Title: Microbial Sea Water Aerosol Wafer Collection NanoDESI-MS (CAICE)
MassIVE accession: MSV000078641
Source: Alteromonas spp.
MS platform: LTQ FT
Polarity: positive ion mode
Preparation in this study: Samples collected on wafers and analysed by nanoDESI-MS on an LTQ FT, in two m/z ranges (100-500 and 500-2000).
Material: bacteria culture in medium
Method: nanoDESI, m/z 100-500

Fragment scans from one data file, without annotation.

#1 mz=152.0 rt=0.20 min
63.9,10 88.9,17 93.0,11 109.0,3 110.9,47 132.9,100 134.0,9 134.9,12 137.9,11 146.8,18

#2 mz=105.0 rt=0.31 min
59.9,81 90.9,56 99.8,100 102.3,4

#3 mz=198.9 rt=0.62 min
68.9,10 124.9,6 130.9,39 139.0,6 154.0,6 162.9,28 166.0,24 167.0,100 180.1,26 181.0,36

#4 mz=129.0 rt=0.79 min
68.9,10 74.0,7 82.9,30 110.0,18 111.0,58 112.0,73 114.5,41 116.9,70 123.3,100 125.8,71

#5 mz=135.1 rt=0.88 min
73.0,6 85.9,100 89.0,21 105.9,6 116.0,19 116.9,56 118.0,5

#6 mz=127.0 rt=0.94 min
56.9,4 69.0,4 80.9,12 82.9,5 84.9,17 95.0,10 98.9,9 108.0,7 108.9,100 114.3,11

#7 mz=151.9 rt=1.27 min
88.9,48 93.0,11 109.0,7 123.1,6 125.8,6 132.9,100 134.1,8 137.9,30 139.3,18 146.7,45

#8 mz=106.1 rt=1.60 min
59.9,71 88.0,100 89.0,18 90.9,4 99.8,18

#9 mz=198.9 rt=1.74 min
68.9,4 130.9,39 138.0,4 139.0,8 154.0,14 162.8,47 166.0,32 167.0,100 180.0,36 181.0,43

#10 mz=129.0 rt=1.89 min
68.9,14 83.0,16 96.9,10 110.0,15 111.0,46 112.0,55 114.4,42 116.9,91 123.3,100 125.8,80

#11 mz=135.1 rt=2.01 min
80.9,6 85.8,100 87.0,6 89.0,11 94.9,3 106.0,4 116.0,19 116.9,58 118.0,10 123.1,8

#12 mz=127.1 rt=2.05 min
56.9,3 80.9,11 83.0,3 85.0,18 95.0,5 99.0,9 108.0,3 109.0,100 114.6,6

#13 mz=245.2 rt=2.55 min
94.9,35 110.9,100 140.9,31 163.0,34 167.0,41 182.6,43 213.0,41 217.1,62 227.0,67 228.1,37

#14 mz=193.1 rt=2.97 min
107.8,11 119.0,17 133.0,23 135.0,100 148.0,12 149.0,10 156.9,57 161.0,7 175.1,44 176.0,13

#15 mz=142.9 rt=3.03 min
60.0,10 82.9,43 96.0,3 97.0,18 110.0,7 110.8,100 123.9,21 125.0,58 130.3,25 131.0,9

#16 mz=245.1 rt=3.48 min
94.9,29 110.9,100 182.8,37 199.0,21 201.1,20 213.1,29 217.1,38 226.1,35 227.0,58 228.1,28

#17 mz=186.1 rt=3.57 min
68.9,2 73.9,4 98.9,2 104.9,12 151.0,3 153.0,22 154.0,3 167.1,7 168.1,4 169.0,100

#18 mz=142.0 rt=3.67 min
68.9,7 95.0,29 96.0,6 97.0,9 108.9,7 110.0,5 122.9,87 124.0,15 129.4,100 130.1,27

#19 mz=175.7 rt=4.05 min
59.9,40 62.9,5 116.0,32 130.0,20 131.0,6 147.0,6 157.1,100 158.0,64

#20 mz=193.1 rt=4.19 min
119.0,11 132.9,23 134.9,100 147.9,24 156.8,70 157.4,4 175.0,32 176.0,8

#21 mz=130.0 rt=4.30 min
57.0,10 73.9,100 112.0,15

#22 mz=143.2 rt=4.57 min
60.0,6 82.9,27 88.0,49 96.9,13 110.0,2 111.0,100 124.0,10 125.0,48 130.4,17 131.3,7

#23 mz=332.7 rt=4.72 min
240.2,100 241.3,14 273.2,47 274.2,9 275.1,51 287.2,29 289.2,14 305.1,11 314.2,8 315.1,55

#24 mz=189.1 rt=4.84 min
72.0,6 124.0,6 143.0,10 144.0,11 145.0,3 152.8,100 153.5,8 161.0,3 162.0,4 171.0,29

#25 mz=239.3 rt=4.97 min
110.9,27 123.1,20 133.0,29 158.0,18 179.1,19 181.0,38 193.1,28 207.1,27 221.1,100 222.1,18

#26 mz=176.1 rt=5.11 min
59.9,33 63.0,3 107.9,12 116.0,29 130.0,18 147.0,5 149.0,93 157.1,100 158.0,57 159.0,9

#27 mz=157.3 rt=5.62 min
78.9,20 96.9,2 102.0,8 110.0,32 111.0,8 112.0,8 124.8,100 139.0,11 140.1,10

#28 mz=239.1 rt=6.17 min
111.0,24 123.0,20 124.9,11 133.0,20 179.0,29 181.0,45 182.0,19 193.0,32 207.1,33 221.0,100

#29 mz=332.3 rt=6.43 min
193.0,15 240.3,100 271.2,23 273.1,71 275.1,65 287.2,42 289.1,24 313.2,37 314.1,21 315.2,67

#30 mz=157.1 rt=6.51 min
74.0,14 78.9,18 96.9,8 110.0,100 111.0,11 112.0,87 124.0,8 124.8,87 139.0,21 140.0,10
